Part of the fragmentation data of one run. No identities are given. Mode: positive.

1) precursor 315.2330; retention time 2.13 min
strong (>30%): 69.0598 140.9207 171.0885 172.9652 178.0018 210.9536 230.9754 241.8013 250.9140 252.1731 253.0935 258.0973 272.1111 272.9552 273.9489 296.3009 298.1258 312.1143 313.1663 313.2115 313.6700
medium (5-30%): 269.0508

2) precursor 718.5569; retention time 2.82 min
strong (>30%): 577.5157 578.5189
medium (5-30%): 159.0895 173.1319 213.1483 239.2363 259.1077 282.2805 313.2713 335.1439 415.4480 453.6779 516.6008 550.1609 575.5040 579.5239 601.2024 662.0069 677.8275 705.3129 716.4006 716.8697

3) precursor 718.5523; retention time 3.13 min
strong (>30%): 577.5178 578.5216
medium (5-30%): 113.0988 178.8586 228.9639 239.2362 282.2789 348.0912 413.1913 462.3128 469.1877 481.4685 505.1546 514.4001 515.8904 520.2155 575.2838 579.5500 626.3762 637.4049 662.8570 672.4527

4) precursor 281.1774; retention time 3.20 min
strong (>30%): 63.0177 90.9706 171.0631 190.9465 225.1899 279.1004
medium (5-30%): 137.9872 152.0705 154.9896 183.0562 185.9237 196.1841 211.0307 220.0067 220.9433 234.9285 236.9640 239.9105 240.1571 243.1171 249.1732 275.0921

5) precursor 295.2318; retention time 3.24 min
strong (>30%): 160.1328 293.2434
medium (5-30%): 95.0966 112.1049 139.0764 142.1227 148.8636 149.1332 161.1352 162.1351 164.1683 176.0392 197.0128 205.0215 228.0176 230.0019 266.0008 273.9681 274.0933 293.1687 293.1979 293.6895

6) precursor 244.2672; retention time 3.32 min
strong (>30%): 69.8864 82.8753 121.0163 129.9551 134.9401 151.1152 172.0571 178.1736 180.1284 183.0662 185.0756 189.7718 201.0801 203.0746 204.0569 209.9743 216.2513 219.0914 220.0394 228.1228 231.7464 242.2216

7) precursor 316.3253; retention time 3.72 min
strong (>30%): 316.3211
medium (5-30%): 137.0728 181.1689 203.9065 214.9922 237.1085 249.1769 257.1804 270.0862 275.8490 280.9184 288.0702 294.2289 298.2632 314.2765 314.3258
weak (<5%): 171.7886 243.1284 314.1980

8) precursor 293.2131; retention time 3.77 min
strong (>30%): 160.1333
medium (5-30%): 72.0453 98.0946 115.9570 142.1278 145.1795 156.9030 159.1266 180.0269 186.9480 186.9671 211.9945 252.2609 254.2844 257.1194 270.1970 273.2186 274.2168 276.2287 279.9017 284.1454 290.9610

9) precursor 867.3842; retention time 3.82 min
strong (>30%): 453.1656 454.1705
medium (5-30%): 455.1686
weak (<5%): 311.2536 312.2648 456.1674

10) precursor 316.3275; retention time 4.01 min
strong (>30%): 98.0412 106.0878 147.9977 156.9175 157.8636 160.1091 174.9712 179.0719 192.1579 196.9788 206.9343 214.8455 227.8097 250.1882 258.7164 278.0100 280.9072 291.0146 302.2234 305.2473 313.8984 314.2310

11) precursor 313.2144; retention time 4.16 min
strong (>30%): 198.8631 241.1510 255.1067 298.3092
medium (5-30%): 135.0001 135.0440 159.0085 166.9670 235.9940 243.1295 248.0061 248.9440 249.0005 252.2797 254.2842 265.1445 271.9330 296.3036 311.1744

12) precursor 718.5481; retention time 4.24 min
strong (>30%): 577.5193
medium (5-30%): 135.0042 164.0052 309.2941 326.8727 354.9047 430.6938 437.1862 442.4551 509.8413 524.9395 536.3524 538.9869 542.7490 543.8992 578.5216 579.5851 609.9305 626.3245 629.1511 653.1982 675.7344

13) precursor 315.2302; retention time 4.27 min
strong (>30%): 315.2263
medium (5-30%): 116.0128 124.0335 181.0242 195.1073 202.9358 203.0124 219.0253 235.1393 240.0126 253.0075 253.1405 254.2814 255.0178 262.1016 268.1145 272.3142 298.3042 313.1731 313.2053
weak (<5%): 175.8362 232.0011

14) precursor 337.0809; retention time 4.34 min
strong (>30%): 102.9015 135.0001 141.1607 174.9662 199.8942 221.9055 224.7840 245.0694 254.8525 259.9120 259.9762 275.9904 298.2213 300.0865 300.8212 301.9092 302.9092 311.3162 316.0100 320.2582 335.1267 335.2607

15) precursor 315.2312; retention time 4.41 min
strong (>30%): 149.0723 157.0027 165.8296 183.2016 208.0382 208.9835 212.9747 213.9341 225.0377 226.0627 245.9174 257.1767 262.8463 275.1945 278.7942 292.1160 298.3073 299.3082 313.1614 313.2032

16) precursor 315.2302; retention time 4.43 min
strong (>30%): 315.2263
medium (5-30%): 99.0428 135.0047 145.0596 156.8855 201.9814 207.0406 210.9324 225.1033 230.9956 241.9613 251.8975 267.1961 271.9002 273.1879 287.0809 291.1136 295.7216 298.8814 313.1304 313.1656 313.2129

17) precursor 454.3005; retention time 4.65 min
strong (>30%): 313.2725
medium (5-30%): 95.0849 95.8918 123.1131 137.1305 216.0594 217.0707 256.9241 267.9931 268.9646 282.2726 294.2721 294.9961 309.8954 314.2742 315.0093 315.2829 337.8811 339.2174 412.3190 451.2501 454.2996

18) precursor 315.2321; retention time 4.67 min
strong (>30%): 105.0356 140.9477 161.8383 165.9676 186.8958 201.0827 228.1311 236.9513 262.9421 277.2126 279.1425 283.7792 295.2319 296.2912 313.2109 313.2758 313.3524
medium (5-30%): 165.1202 193.8884 254.9506 276.2214 313.3023

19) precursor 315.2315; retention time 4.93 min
strong (>30%): 313.2090
medium (5-30%): 114.1064 134.0144 163.0149 171.1313 192.0447 195.1038 199.1264 214.9329 241.1319 241.8338 255.9489 273.8981 274.8506 275.8874 279.2355 283.8763 299.0833 311.0241 312.2148 313.1745 313.2722

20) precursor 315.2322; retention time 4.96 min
strong (>30%): 83.0182 115.0905 135.0045 171.0767 199.1462 201.1251 201.9866 205.1920 208.9715 209.9477 226.7748 228.0590 239.2387 255.1634 275.1213 292.0372 293.9410 299.6760 300.9656 313.0911 313.2158 313.3552

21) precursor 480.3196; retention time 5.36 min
strong (>30%): 339.2879
medium (5-30%): 308.2931 340.2912 341.2984 419.2576 462.2965
weak (<5%): 93.0544 98.9838 109.1014 123.1160 149.1322 190.1819 262.9445 265.2889 266.2523 314.9835 321.3221 339.3518 339.3885 440.3454 463.3003 478.2816

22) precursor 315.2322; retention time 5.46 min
strong (>30%): 103.9390 134.9994 140.9969 164.0169 178.1857 181.1595 201.0821 202.8239 208.9564 226.0465 253.0944 261.0700 273.8874 274.8696 277.1703 279.2180 296.2917 299.1726 300.9715 310.8969 313.1604 313.2130

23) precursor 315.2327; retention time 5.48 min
strong (>30%): 122.9493 160.0330 177.2308 188.0694 210.9544 211.1047 214.9215 226.9658 230.9913 243.1748 268.1452 273.9203 275.1533 277.2101 283.0848 290.2876 295.1949 297.3475 301.6968 313.2079 313.2801 313.3717

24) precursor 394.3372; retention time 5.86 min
strong (>30%): 141.9554 160.8976 167.9416 191.9036 234.9273 237.0176 239.2348 257.0732 260.9608 267.1655 281.2433 293.9470 296.7613 311.1286 329.8635 333.0150 336.9152 353.2814 392.1783 392.2690 392.3093 392.3636

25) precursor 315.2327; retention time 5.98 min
strong (>30%): 108.1373 113.0607 127.1346 163.1112 214.9254 235.0587 246.0287 248.9147 257.0097 269.0783 279.9171 309.7686 311.3571 313.2151
medium (5-30%): 162.9410 194.9145 222.1062 226.9661 268.9744 277.9199 296.3229 297.3308

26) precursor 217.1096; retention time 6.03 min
strong (>30%): 217.1058
medium (5-30%): 48.0211 66.0397 115.9413 128.9763 137.9936 156.8922 176.9687 194.9560 197.0927 215.0874 215.1716

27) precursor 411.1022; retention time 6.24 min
strong (>30%): 77.8859 140.0655 144.0758 145.1838 149.9112 173.0837 254.7660 269.8657 290.0171 319.2752 320.2181 325.2295 327.9411 327.9656 344.1196 354.2513 371.9373 375.2178 375.7229 393.1451 396.2363 409.2190

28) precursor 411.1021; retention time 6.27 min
strong (>30%): 148.0775 187.0562 209.9072 245.7794 249.9205 279.2419 285.1851 315.2209 329.1923 336.3208 340.2366 358.9670 359.8082 362.6634 363.0652 380.7342 388.2917 391.8915 392.8887 393.2319 395.2428 407.3639

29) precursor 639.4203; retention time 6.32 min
strong (>30%): 133.0831 156.0761 243.1227 271.1585 287.1430 443.3999 470.1672 493.8113 526.9454 530.7891 545.9131 562.8392 564.2090 597.1118 600.8273 601.4469 625.2769 628.5850 633.9742 637.1948 637.4509 637.8328

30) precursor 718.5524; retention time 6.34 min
strong (>30%): 577.5196 578.5223
medium (5-30%): 135.1200 282.2809 308.2947 553.7045 576.4948 579.5303 618.3405
weak (<5%): 93.0680 121.1012 123.1152 149.1326 163.1521 164.0097 280.1472 392.8651 480.3259 485.0164 575.4972 640.3126 665.7092

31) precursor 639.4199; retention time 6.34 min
strong (>30%): 89.9258 162.0991 232.0910 245.0781 268.0124 275.1310 289.1436 332.9540 348.1659 364.9520 365.3246 381.0061 397.6517 425.7677 433.8404 441.1402 535.6871 550.0305 553.6952 594.9548 603.3759 637.4107

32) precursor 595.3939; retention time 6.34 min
strong (>30%): 166.1213 210.9636 221.1379 227.1253 243.1117 246.1414 249.2133 313.1084 340.2917 400.0877 409.6684 429.6853 465.9055 509.2740 510.1315 534.2419 567.8209 575.3889 592.3611

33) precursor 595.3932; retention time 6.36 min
strong (>30%): 161.9622 207.9829 228.2450 231.0946 279.0756 320.8592 349.7863 353.9442 368.9845 376.9696 412.8882 423.9055 454.1099 486.3360 496.8666 509.9110 523.2715 543.9340 544.1429 553.1519 558.4244 574.4064

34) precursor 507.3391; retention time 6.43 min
strong (>30%): 113.0544 156.0735 175.8141 189.1546 200.1073 243.1225 253.9883 256.2583 284.9565 308.9183 309.9824 331.1734 333.2115 360.1628 369.1908 377.2593 403.8052 425.9726 460.2062 469.3293 505.3024 505.3466

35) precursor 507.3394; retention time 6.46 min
strong (>30%): 133.0830 142.0624 174.9973 248.1308 304.9758 341.1878 342.9690 351.1162 357.2424 381.1885 383.1957 389.9048 400.0398 411.9388 415.2529 421.2157 441.1526 443.1483 467.7927 476.6957 490.0511 505.3217

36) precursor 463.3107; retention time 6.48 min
strong (>30%): 97.9721 98.0331 140.0630 146.8958 177.1132 199.0898 254.9183 280.2003 313.8480 336.1711 341.2649 341.9195 342.1697 372.9817 389.1468 389.2115 411.8498 422.8492 429.7097 430.7332 442.7504 460.7870

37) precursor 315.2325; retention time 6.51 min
strong (>30%): 110.0576 143.0672 188.0670 220.9453 223.0621 230.8888 232.9311 236.9110 262.1259 265.0527 269.0848 277.2403 293.0541 296.3087 296.3320 313.2148

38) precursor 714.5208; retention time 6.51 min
strong (>30%): 577.5165 578.5256
medium (5-30%): 113.0946 239.2371 247.2349 263.2385 282.2851 284.6910 308.2933 311.8874 313.2833 439.0358 480.3296 488.8092 533.0094 535.2995 550.4918 551.5094 575.0403 575.5223 577.4189 633.9282

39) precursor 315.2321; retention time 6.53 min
strong (>30%): 315.2279
medium (5-30%): 113.9532 140.9167 151.0655 171.0997 176.9688 211.9528 212.8982 232.8946 250.0208 250.9435 277.2567 313.2033 313.3614
weak (<5%): 71.0100 142.0148 186.0558 253.1928 265.7463 277.2004 294.9543 296.2338

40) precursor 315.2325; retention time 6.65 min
strong (>30%): 109.1018 149.0574 208.9715 214.9680 232.9286 242.1311 250.9410 251.2405 262.0170 267.0005 269.0135 272.2542 279.0660 285.1921 289.9294 296.3255 298.0524 304.0005 311.6773 313.1615 313.2118 313.3641

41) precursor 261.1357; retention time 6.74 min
strong (>30%): 87.9442 97.9918 134.9488 135.0098 147.0622 153.0038 175.0635 178.1276 188.0691 200.9414 201.1163 226.8823 226.9872 235.0863 243.1070 259.0822 259.1216 259.1579 259.2860

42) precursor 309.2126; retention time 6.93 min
strong (>30%): 135.0010 156.1818 183.0704 220.1844 221.1516 265.1287 266.0107 267.1575 285.9899 307.1895
medium (5-30%): 144.9670 149.0367 190.8181 192.9238 227.7357 229.0678 235.9029 239.1473 242.8447 264.9409 273.7115 307.1561

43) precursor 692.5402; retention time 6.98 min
strong (>30%): 551.5049 552.5095
medium (5-30%): 93.0713 163.8024 197.0836 221.2312 222.2268 239.2420 240.2352 315.0036 374.7071 379.2115 418.2686 455.0110 528.8257 553.5080 554.5042
weak (<5%): 156.9937 367.9093 495.7956 551.8113 582.1594

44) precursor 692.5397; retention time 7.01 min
strong (>30%): 551.5024 552.5029
medium (5-30%): 111.1158 162.0119 216.0618 239.2361 240.2567 247.0397 281.9666 338.2151 366.7536 367.8213 436.2820 454.1962 481.8589 542.0993 551.3109 553.5145 577.1530 584.8844 646.0560 690.5446

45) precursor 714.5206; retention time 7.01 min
strong (>30%): 577.5153
medium (5-30%): 109.0968 164.0112 239.2366 282.2787 339.2824 575.5001 578.5245
weak (<5%): 121.1048 125.1328 155.1814 157.1632 468.0265 531.7670 571.0554 576.5126 577.4208 577.6981 599.8483 612.0490 621.3285 645.2976

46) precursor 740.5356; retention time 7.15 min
strong (>30%): 73.0091 82.0167 120.9663 121.1142 164.0048 291.9006 336.9229 509.1427 577.5192 599.4917 603.5355 607.6349 669.3378 678.6100 700.4442 738.5046
medium (5-30%): 146.9825 152.0062 391.3281 405.3420 413.0659 536.9306

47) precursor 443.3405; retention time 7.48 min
strong (>30%): 103.0449 159.0813 230.9594 254.1384 259.0916 259.7582 267.1312 298.9434 303.1345 304.0949 307.8573 309.1154 314.8476 330.2448 367.2984 369.1961 385.8854 397.8593 399.8462 408.8324 411.6939 441.2888

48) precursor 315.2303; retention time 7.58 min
strong (>30%): 115.0761 134.0911 135.0028 141.1303 170.8849 178.9662 232.9266 234.1033 238.9044 257.1741 257.7679 276.9507 295.3016 296.3523 297.3465 313.1488 313.2109 313.3546

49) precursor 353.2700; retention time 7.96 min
strong (>30%): 353.2654
medium (5-30%): 218.1734 338.3404
weak (<5%): 97.0633 151.1479 178.0418 187.0553 221.0868 223.1953 229.9219 261.2243 266.8891 267.0035 269.8978 287.0019 303.2984 309.1603 318.1559 323.2192 331.3050 335.2995 351.2911

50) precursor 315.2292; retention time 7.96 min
strong (>30%): 315.2281
medium (5-30%): 84.0957 115.9663 165.1370 197.2040 222.9784 246.0907 265.0200 277.2234 297.2140 313.1657 313.2141 313.2714 313.3509

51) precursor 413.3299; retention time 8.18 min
strong (>30%): 123.1158 159.1017 197.1276 210.9733 236.1321 312.0861 342.9559 354.2831 371.1644 391.7595 392.1061

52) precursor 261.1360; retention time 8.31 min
strong (>30%): 49.9769 55.0643 78.9206 121.1018 133.0507 135.0027 170.9187 173.1292 175.0605 184.8810 188.0709 217.8815 218.9519 230.8752 230.9538 250.9736 255.1836 257.2347 257.9692 258.1993 259.1207 259.2069

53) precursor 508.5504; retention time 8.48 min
strong (>30%): 117.0889 129.1715 135.0025 193.1333 229.2150 246.1143 247.2080 256.2650 262.8074 283.1804 284.2913 285.3072 325.7944 377.7443 378.7466 380.7435 415.7089 435.6842 438.2380 441.7272 467.4935 506.2803

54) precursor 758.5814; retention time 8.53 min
strong (>30%): 184.0733 589.5139
medium (5-30%): 122.0757 124.1022 135.1111 184.1077 186.0768 195.0031 237.2245 275.7559 288.9314 432.2228 480.2502 488.8774 506.2844 550.4915 555.1821 590.5176 595.5150 710.9234 754.5308 756.4647

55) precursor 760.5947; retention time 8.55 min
strong (>30%): 184.0736 758.5765
medium (5-30%): 58.9686 113.0930 113.9431 132.9320 167.9760 185.0764 237.2215 273.1913 441.2355 480.2532 526.7871 563.5020 575.4929 589.5175 589.5568 590.5161 698.7577 720.4544 756.5618 757.4905

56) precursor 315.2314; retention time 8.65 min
strong (>30%): 106.8689 149.0602 157.0051 163.9159 167.9424 184.0725 187.0540 236.1286 245.0694 248.9220 299.2461 313.2044

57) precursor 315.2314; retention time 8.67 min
strong (>30%): 137.1308 187.0568 200.8632 217.0771 235.8842 245.0726 255.8828 271.8676 294.0680 312.2439 313.1610 313.2041 313.3667

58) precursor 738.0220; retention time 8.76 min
strong (>30%): 164.0079 577.5195 578.5262 599.5011 600.4989 697.4778 736.4830
medium (5-30%): 120.9669 165.0080 184.0744 194.9986 339.2789 381.2984 441.2291 563.4996 564.5056 565.5129 598.4765 598.6700 698.4825 714.3915 735.5672

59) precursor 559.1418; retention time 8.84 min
strong (>30%): 119.0845 173.0998 212.0348 224.0718 270.0004 283.0482 284.0679 284.7592 301.2071 344.3199 357.0696 373.0993 374.0992 378.7506 386.2800 392.3850 443.2919 537.7996 538.3719 539.0184 553.3172 557.3677

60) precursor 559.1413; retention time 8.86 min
strong (>30%): 130.0888 133.0832 172.9585 177.1135 207.0376 225.0584 260.1333 318.1286 355.0804 366.1397 371.2325 373.2633 374.0981 388.2613 388.8456 413.4435 444.9734 480.1525 481.2562 531.0469 543.2026 556.3214

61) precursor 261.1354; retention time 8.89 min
strong (>30%): 128.1714 131.0004 144.0141 157.1297 196.1059 199.1352 204.0992 208.1385 217.8838 228.8653 229.9865 243.9056 255.7711 258.1026 259.0732 259.1174
medium (5-30%): 175.0577

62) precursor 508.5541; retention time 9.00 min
strong (>30%): 171.0716 194.9428 201.1083 256.2595 257.2592 263.1908 284.2956 336.1791 340.3400 373.7053 374.7428 378.7497 379.7416 386.2992 392.8657 420.0968 434.2432 441.7471 459.2218 478.4011 487.7994 504.9324

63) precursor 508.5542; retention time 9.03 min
strong (>30%): 121.0992 200.9165 231.0650 232.9683 254.0524 256.2614 257.2593 268.9225 284.2959 295.1521 299.7727 306.8976 312.3208 316.0027 321.2047 325.8082 337.2088 379.7417 404.7905 466.2414 469.1417 501.1705

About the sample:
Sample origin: Pseudomonas
Instrument: maXis
Study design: Pseudomonas isolates from human cystic fibrosis lungs were cultured and extracted with ethyl acetate or methanol for metabolomics. Controls are solvent or medium blanks. The design compares extraction solvents across isolates.
Preparation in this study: Bacterial cultures extracted with ethyl acetate or methanol; LC-MS on a maXis qTOF.
Extract: methanol
Study: Pseudomonas Isolates HumanLung CF
Repository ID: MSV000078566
